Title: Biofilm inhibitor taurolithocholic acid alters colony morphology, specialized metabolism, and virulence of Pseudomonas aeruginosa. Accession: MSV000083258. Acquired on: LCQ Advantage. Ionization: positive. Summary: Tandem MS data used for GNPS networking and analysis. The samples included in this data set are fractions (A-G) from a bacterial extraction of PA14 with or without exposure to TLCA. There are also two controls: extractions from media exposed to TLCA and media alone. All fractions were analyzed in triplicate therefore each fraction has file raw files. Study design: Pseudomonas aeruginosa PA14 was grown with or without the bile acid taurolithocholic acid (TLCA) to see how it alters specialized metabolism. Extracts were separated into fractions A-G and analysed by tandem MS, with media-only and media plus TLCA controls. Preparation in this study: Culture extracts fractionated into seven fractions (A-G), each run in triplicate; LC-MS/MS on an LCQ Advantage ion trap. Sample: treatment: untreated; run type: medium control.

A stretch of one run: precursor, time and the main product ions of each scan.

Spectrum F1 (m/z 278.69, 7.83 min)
mz: [91.74, 96.75, 148.90, 166.84, 204.27, 222.47, 232.89, 245.76, 246.72, 250.49, 261.95, 263.56, 278.77]
intensity: [8, 10, 4, 15, 100, 11, 8, 4, 8, 3, 7, 4, 18]

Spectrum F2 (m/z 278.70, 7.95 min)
mz: [148.66, 149.61, 166.94, 203.30, 204.44, 232.47, 233.90, 244.60, 264.09, 265.08, 278.84]
intensity: [42, 9, 14, 6, 100, 11, 9, 19, 5, 6, 12]

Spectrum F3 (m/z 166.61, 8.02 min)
mz: [102.67, 104.70, 106.75, 119.92, 120.86, 122.45, 132.70, 133.86, 134.54, 138.75, 147.59, 148.85, 149.77, 151.23, 152.36]
intensity: [10, 61, 12, 37, 3, 7, 18, 17, 15, 31, 4, 100, 19, 25, 68]

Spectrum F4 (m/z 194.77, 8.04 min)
mz: [120.95, 130.82, 134.38, 150.06, 150.98, 156.55, 158.92, 161.62, 162.58, 163.31, 166.67, 176.67, 179.47, 180.47, 192.59, 194.93]
intensity: [6, 5, 3, 3, 4, 4, 5, 100, 34, 3, 10, 15, 89, 35, 7, 10]

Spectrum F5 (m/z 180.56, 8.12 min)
mz: [80.65, 92.75, 104.72, 105.75, 117.78, 120.66, 122.73, 147.69, 148.68, 152.49, 162.68, 163.68, 165.45, 174.41, 178.51, 180.83]
intensity: [5, 2, 28, 11, 8, 6, 4, 3, 11, 3, 100, 4, 14, 14, 3, 11]

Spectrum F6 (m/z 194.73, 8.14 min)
mz: [92.31, 104.89, 106.89, 130.56, 134.57, 135.94, 148.80, 150.72, 152.19, 161.66, 162.61, 165.68, 166.93, 175.74, 176.85, 179.55, 180.65]
intensity: [1, 3, 2, 2, 2, 1, 3, 3, 3, 42, 22, 1, 7, 5, 7, 100, 8]

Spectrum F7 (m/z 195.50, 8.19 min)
mz: [88.93, 120.69, 133.15, 134.75, 148.28, 150.90, 152.76, 162.65, 163.53, 166.82, 168.16, 175.77, 176.77, 179.04, 180.40, 181.28]
intensity: [7, 6, 27, 3, 5, 18, 8, 100, 80, 11, 8, 12, 14, 9, 26, 38]

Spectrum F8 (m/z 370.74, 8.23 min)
mz: [110.75, 146.66, 238.65, 283.71, 324.61, 341.30, 353.04, 354.71, 362.71]
intensity: [2, 2, 7, 12, 3, 6, 5, 100, 24]

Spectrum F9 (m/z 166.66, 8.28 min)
mz: [56.35, 84.63, 105.04, 105.87, 108.68, 110.69, 120.11, 121.00, 123.03, 132.75, 134.69, 139.24, 147.67, 148.75, 151.84, 152.60, 154.51, 166.75]
intensity: [29, 12, 50, 10, 15, 16, 41, 16, 9, 7, 35, 10, 9, 100, 9, 27, 5, 82]

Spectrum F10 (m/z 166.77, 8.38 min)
mz: [83.65, 104.56, 106.88, 112.59, 119.68, 120.79, 122.72, 130.86, 134.60, 139.75, 147.72, 148.79, 151.45, 152.53, 166.76]
intensity: [19, 15, 22, 7, 32, 8, 5, 22, 64, 17, 7, 71, 6, 100, 4]

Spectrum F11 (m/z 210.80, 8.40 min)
mz: [111.46, 134.84, 147.73, 148.80, 149.60, 164.92, 166.62, 167.23, 177.56, 178.67, 179.68, 182.86, 184.84, 191.96, 192.87, 196.36, 198.46]
intensity: [6, 13, 6, 100, 6, 3, 29, 5, 5, 13, 8, 32, 3, 2, 4, 3, 6]

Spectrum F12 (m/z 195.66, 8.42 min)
mz: [85.80, 106.71, 132.60, 149.83, 150.72, 162.46, 163.65, 167.32, 174.98, 176.54, 178.29, 179.76, 181.24, 195.59]
intensity: [5, 2, 9, 7, 3, 6, 100, 7, 4, 2, 3, 4, 57, 9]

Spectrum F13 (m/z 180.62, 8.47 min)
mz: [92.82, 104.60, 120.62, 122.62, 139.00, 145.00, 147.54, 148.51, 149.73, 152.70, 162.65, 163.85, 165.49, 166.21, 180.98]
intensity: [11, 10, 2, 6, 6, 4, 16, 6, 6, 7, 100, 21, 3, 17, 38]

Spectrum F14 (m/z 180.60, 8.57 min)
mz: [104.73, 120.90, 122.71, 134.75, 148.52, 149.61, 152.81, 161.81, 162.63, 165.53, 180.94]
intensity: [19, 14, 11, 3, 45, 14, 3, 9, 100, 9, 62]

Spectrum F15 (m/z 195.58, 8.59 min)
mz: [88.63, 98.83, 106.76, 132.67, 150.91, 153.90, 161.56, 162.77, 163.60, 166.92, 176.58, 179.58, 180.58, 181.40, 182.81, 185.34]
intensity: [1, 4, 3, 6, 4, 5, 2, 26, 100, 4, 9, 6, 12, 33, 15, 2]

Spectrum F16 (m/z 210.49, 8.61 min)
mz: [115.55, 120.83, 122.60, 148.67, 156.89, 163.56, 164.42, 165.50, 166.79, 177.71, 181.83, 182.80, 188.76, 192.68, 194.04, 195.05, 196.66, 208.11]
intensity: [4, 30, 10, 100, 9, 4, 3, 12, 20, 21, 15, 14, 12, 34, 5, 39, 4, 5]

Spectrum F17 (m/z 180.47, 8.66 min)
mz: [103.63, 104.58, 122.59, 148.35, 149.27, 150.89, 161.83, 162.67, 165.36, 166.39]
intensity: [7, 6, 18, 7, 42, 3, 11, 100, 5, 29]

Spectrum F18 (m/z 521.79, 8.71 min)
mz: [221.67, 239.70, 253.80, 331.67, 333.59, 337.38, 345.76, 377.09, 392.90, 395.51, 406.72, 408.26, 409.67, 476.43]
intensity: [33, 19, 12, 17, 27, 10, 16, 8, 17, 80, 4, 14, 100, 9]

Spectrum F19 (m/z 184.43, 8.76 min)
mz: [125.56, 127.44, 128.66, 134.66, 140.00, 151.67, 152.70, 154.70, 155.65, 156.64, 165.92, 166.78, 169.21]
intensity: [33, 36, 11, 16, 27, 30, 18, 65, 94, 45, 26, 93, 100]

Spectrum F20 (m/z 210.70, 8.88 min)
mz: [70.63, 108.65, 126.70, 148.81, 150.47, 164.98, 166.71, 177.29, 180.94, 182.76, 192.60, 194.66, 195.71, 210.70]
intensity: [28, 5, 3, 100, 29, 45, 16, 9, 35, 67, 39, 9, 9, 21]

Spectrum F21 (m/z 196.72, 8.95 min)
mz: [94.86, 108.66, 112.74, 132.66, 134.94, 140.96, 163.09, 163.70, 164.65, 177.71, 178.68, 181.36, 182.52, 197.01]
intensity: [5, 7, 8, 6, 2, 6, 4, 100, 34, 26, 18, 51, 11, 16]

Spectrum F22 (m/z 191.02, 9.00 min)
mz: [72.69, 136.68, 148.99, 159.03, 162.86, 171.75, 172.60, 173.84, 176.55, 190.66]
intensity: [6, 38, 14, 8, 12, 16, 5, 3, 64, 100]

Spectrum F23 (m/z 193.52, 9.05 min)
mz: [116.60, 130.72, 148.60, 161.61, 164.30, 174.82, 175.51, 178.94, 179.57, 193.82]
intensity: [13, 2, 15, 59, 16, 7, 3, 4, 100, 25]

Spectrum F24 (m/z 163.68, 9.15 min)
mz: [88.72, 104.71, 105.89, 106.68, 107.83, 115.63, 117.47, 118.72, 120.94, 130.72, 131.69, 133.57, 144.79, 148.27, 149.53, 162.01, 163.56]
intensity: [4, 24, 15, 57, 7, 15, 9, 3, 7, 34, 30, 44, 6, 20, 100, 13, 28]

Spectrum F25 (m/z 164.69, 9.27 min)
mz: [86.74, 104.73, 117.51, 120.75, 122.84, 131.51, 132.61, 133.46, 138.74, 146.22, 148.14, 149.62, 150.43, 165.02]
intensity: [9, 9, 12, 8, 9, 40, 80, 83, 2, 7, 28, 33, 100, 8]

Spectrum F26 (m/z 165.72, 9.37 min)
mz: [92.43, 104.71, 119.90, 121.55, 132.41, 133.16, 146.84, 148.59, 150.54, 151.16, 156.52]
intensity: [6, 35, 100, 8, 46, 14, 44, 12, 51, 9, 5]

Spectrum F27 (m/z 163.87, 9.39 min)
mz: [88.58, 103.37, 104.75, 106.60, 112.64, 115.81, 117.43, 118.81, 119.62, 120.70, 130.81, 131.73, 133.49, 134.85, 148.51, 149.53, 163.70]
intensity: [6, 7, 3, 34, 4, 4, 11, 3, 6, 2, 28, 14, 68, 4, 11, 100, 26]

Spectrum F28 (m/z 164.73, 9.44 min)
mz: [84.41, 89.63, 94.66, 104.66, 116.57, 117.41, 120.52, 122.53, 131.02, 131.64, 132.60, 133.58, 136.80, 145.94, 146.82, 149.48, 150.42, 164.62]
intensity: [18, 10, 8, 47, 33, 12, 9, 7, 7, 67, 49, 49, 10, 7, 6, 100, 94, 41]

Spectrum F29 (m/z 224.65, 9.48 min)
mz: [126.72, 127.83, 162.61, 165.38, 175.45, 177.49, 178.66, 180.77, 182.38, 188.66, 196.27, 206.91, 210.61, 224.85]
intensity: [22, 16, 23, 11, 42, 67, 100, 82, 6, 30, 37, 31, 8, 89]

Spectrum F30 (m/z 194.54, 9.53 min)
mz: [109.60, 116.75, 132.68, 161.57, 162.57, 166.91, 176.78, 178.86, 179.50, 180.37, 194.86]
intensity: [3, 6, 7, 64, 6, 7, 3, 21, 100, 3, 3]

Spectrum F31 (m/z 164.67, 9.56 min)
mz: [104.62, 106.72, 108.50, 117.38, 120.81, 123.03, 131.73, 132.71, 133.63, 134.77, 135.97, 149.37, 150.48, 164.71]
intensity: [11, 3, 6, 5, 21, 4, 11, 71, 48, 6, 16, 68, 100, 59]

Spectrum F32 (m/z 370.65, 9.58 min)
mz: [128.53, 145.40, 146.47, 149.00, 258.30, 284.45, 319.97, 342.39, 352.38, 353.89, 354.66]
intensity: [24, 5, 3, 7, 10, 3, 5, 9, 16, 29, 100]

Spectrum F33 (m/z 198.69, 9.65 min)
mz: [66.88, 96.97, 98.52, 108.85, 110.57, 113.95, 120.82, 143.15, 162.32, 163.02, 166.24, 166.97, 178.44, 179.65, 180.66, 184.31, 194.61, 198.69]
intensity: [17, 9, 22, 15, 12, 30, 14, 8, 46, 23, 13, 40, 15, 33, 100, 16, 13, 45]

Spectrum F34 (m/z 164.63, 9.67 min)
mz: [94.88, 101.23, 104.81, 114.44, 117.49, 119.64, 120.49, 131.60, 132.70, 133.41, 134.61, 136.95, 145.76, 146.98, 148.34, 149.49, 150.40, 164.58]
intensity: [4, 19, 15, 13, 8, 9, 13, 76, 57, 52, 5, 13, 30, 23, 4, 78, 100, 10]

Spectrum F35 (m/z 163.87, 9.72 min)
mz: [98.46, 104.77, 106.60, 117.57, 118.64, 119.60, 131.42, 133.47, 134.74, 135.71, 144.73, 146.40, 149.55, 152.69, 163.56]
intensity: [6, 4, 3, 11, 6, 6, 33, 36, 9, 7, 7, 3, 100, 5, 20]

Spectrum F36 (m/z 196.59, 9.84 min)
mz: [113.12, 119.12, 144.52, 147.53, 160.46, 163.61, 164.73, 168.70, 170.57, 177.95, 178.68, 179.59, 180.46, 181.31, 182.61, 188.29]
intensity: [2, 1, 1, 3, 2, 100, 2, 4, 3, 5, 5, 3, 6, 43, 11, 3]

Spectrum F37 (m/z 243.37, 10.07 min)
mz: [179.45, 181.67, 182.75, 184.76, 186.31, 198.75, 206.37, 215.49, 224.60, 225.97, 226.85, 236.51, 243.13]
intensity: [6, 7, 6, 6, 3, 6, 6, 9, 8, 1, 6, 17, 100]

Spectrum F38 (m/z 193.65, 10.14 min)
mz: [104.88, 116.07, 121.62, 130.69, 139.48, 149.50, 161.56, 164.62, 172.08, 174.49, 175.38, 176.59, 178.38, 179.53, 180.43, 193.62]
intensity: [1, 2, 4, 3, 2, 5, 51, 6, 5, 3, 3, 7, 4, 100, 8, 20]

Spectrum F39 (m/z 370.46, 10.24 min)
mz: [146.82, 258.82, 324.00, 328.83, 337.72, 339.11, 354.66, 355.41, 360.41]
intensity: [11, 42, 5, 12, 9, 7, 100, 13, 21]

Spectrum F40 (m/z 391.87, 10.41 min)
mz: [112.60, 148.89, 149.80, 166.65, 167.71, 259.02, 260.27, 261.34, 277.50, 278.64, 279.86]
intensity: [3, 100, 2, 43, 2, 3, 29, 1, 1, 92, 3]

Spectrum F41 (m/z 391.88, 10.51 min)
mz: [112.45, 148.86, 149.96, 166.70, 258.69, 259.95, 260.56, 277.80, 278.62, 279.78]
intensity: [4, 94, 1, 48, 2, 17, 17, 3, 100, 2]

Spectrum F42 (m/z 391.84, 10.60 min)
mz: [112.65, 148.88, 149.74, 162.99, 165.92, 166.67, 259.43, 260.32, 277.36, 278.66, 279.71, 362.29]
intensity: [6, 100, 2, 1, 2, 45, 5, 24, 1, 86, 2, 1]

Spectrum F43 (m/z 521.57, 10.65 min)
mz: [239.06, 283.52, 297.23, 298.53, 299.55, 333.38, 348.23, 350.97, 395.35, 395.96, 409.56, 500.83, 506.75, 521.32]
intensity: [18, 32, 28, 51, 19, 15, 41, 56, 100, 81, 81, 62, 10, 87]

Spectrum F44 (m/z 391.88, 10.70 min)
mz: [112.44, 147.98, 148.89, 149.88, 163.43, 166.65, 167.89, 259.26, 260.39, 261.40, 277.61, 278.63, 279.75]
intensity: [3, 1, 100, 1, 1, 52, 1, 4, 34, 2, 1, 90, 2]

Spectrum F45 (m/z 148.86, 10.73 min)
mz: [84.80, 102.52, 104.89, 112.92, 115.68, 116.60, 120.71, 129.61, 130.38, 131.10, 133.35, 134.37, 137.84, 148.89]
intensity: [6, 13, 3, 7, 23, 100, 29, 6, 11, 4, 18, 50, 5, 72]

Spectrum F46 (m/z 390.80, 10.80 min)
mz: [112.62, 121.03, 148.90, 163.09, 166.64, 258.87, 260.28, 277.59, 278.67, 380.97]
intensity: [4, 1, 100, 1, 45, 2, 13, 5, 67, 1]

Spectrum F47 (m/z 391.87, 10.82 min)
mz: [112.45, 148.24, 148.90, 149.78, 166.63, 256.74, 258.73, 259.68, 260.42, 261.42, 277.62, 278.64, 279.59, 390.16]
intensity: [7, 1, 94, 2, 62, 1, 1, 3, 33, 2, 3, 100, 2, 1]

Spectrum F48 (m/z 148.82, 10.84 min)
mz: [85.57, 101.76, 112.12, 116.50, 120.67, 129.69, 130.78, 132.40, 134.45, 138.26, 148.92]
intensity: [2, 6, 6, 100, 25, 7, 5, 2, 47, 11, 59]

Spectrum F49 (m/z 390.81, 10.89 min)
mz: [112.58, 120.97, 148.88, 166.08, 166.69, 258.84, 259.59, 260.33, 278.63]
intensity: [2, 1, 100, 3, 52, 1, 2, 17, 61]

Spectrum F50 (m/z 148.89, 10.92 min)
mz: [72.75, 104.84, 106.66, 115.71, 116.62, 120.77, 134.52, 138.30, 148.84]
intensity: [2, 6, 8, 10, 100, 5, 22, 5, 27]

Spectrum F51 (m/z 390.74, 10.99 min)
mz: [112.50, 148.88, 165.65, 166.62, 259.58, 260.44, 277.93, 278.68]
intensity: [2, 100, 2, 48, 4, 13, 4, 64]

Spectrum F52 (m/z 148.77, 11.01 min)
mz: [58.88, 72.70, 84.74, 101.06, 104.57, 115.72, 116.60, 120.68, 129.74, 130.65, 133.19, 134.33, 138.36, 148.73]
intensity: [7, 6, 4, 7, 8, 16, 100, 16, 11, 3, 2, 51, 1, 32]

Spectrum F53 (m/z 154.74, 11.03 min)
mz: [84.28, 94.94, 96.44, 98.79, 112.98, 122.58, 124.69, 126.49, 136.65, 140.31, 154.86]
intensity: [85, 31, 9, 34, 24, 75, 65, 86, 100, 49, 89]

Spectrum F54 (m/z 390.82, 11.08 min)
mz: [112.66, 120.75, 148.85, 166.68, 259.21, 259.82, 260.47, 277.17, 278.65]
intensity: [3, 1, 100, 42, 4, 2, 17, 1, 69]

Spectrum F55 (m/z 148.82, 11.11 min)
mz: [72.79, 84.35, 103.40, 104.87, 116.53, 129.86, 130.60, 134.47, 138.34, 148.77]
intensity: [4, 2, 1, 5, 100, 6, 5, 16, 8, 40]

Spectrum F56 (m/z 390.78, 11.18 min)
mz: [112.40, 148.87, 150.45, 166.65, 180.63, 259.81, 260.48, 278.04, 278.67]
intensity: [4, 100, 1, 53, 1, 4, 13, 2, 73]

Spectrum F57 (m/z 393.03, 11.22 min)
mz: [112.60, 148.89, 150.00, 150.82, 166.71, 167.71, 260.75, 261.67, 262.33, 277.72, 278.63, 279.64, 280.72, 349.57, 364.03, 370.45, 378.44, 393.35]
intensity: [19, 100, 48, 8, 42, 33, 26, 18, 3, 7, 49, 75, 14, 8, 4, 4, 5, 11]

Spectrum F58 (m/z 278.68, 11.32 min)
mz: [148.78, 166.81, 204.62, 223.91, 232.86, 248.57, 259.99, 263.23, 264.59, 278.32]
intensity: [64, 38, 100, 7, 31, 4, 5, 9, 7, 13]

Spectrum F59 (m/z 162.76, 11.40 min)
mz: [82.30, 86.75, 104.82, 106.69, 130.15, 130.78, 131.69, 132.99, 144.43, 147.72, 148.74, 161.01, 162.87]
intensity: [26, 11, 29, 53, 5, 29, 16, 7, 9, 6, 14, 3, 100]

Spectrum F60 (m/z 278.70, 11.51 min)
mz: [148.82, 160.51, 166.59, 194.72, 204.14, 204.76, 216.80, 246.09, 249.71, 261.00, 263.54, 278.71]
intensity: [47, 13, 19, 4, 85, 100, 6, 11, 7, 6, 17, 30]
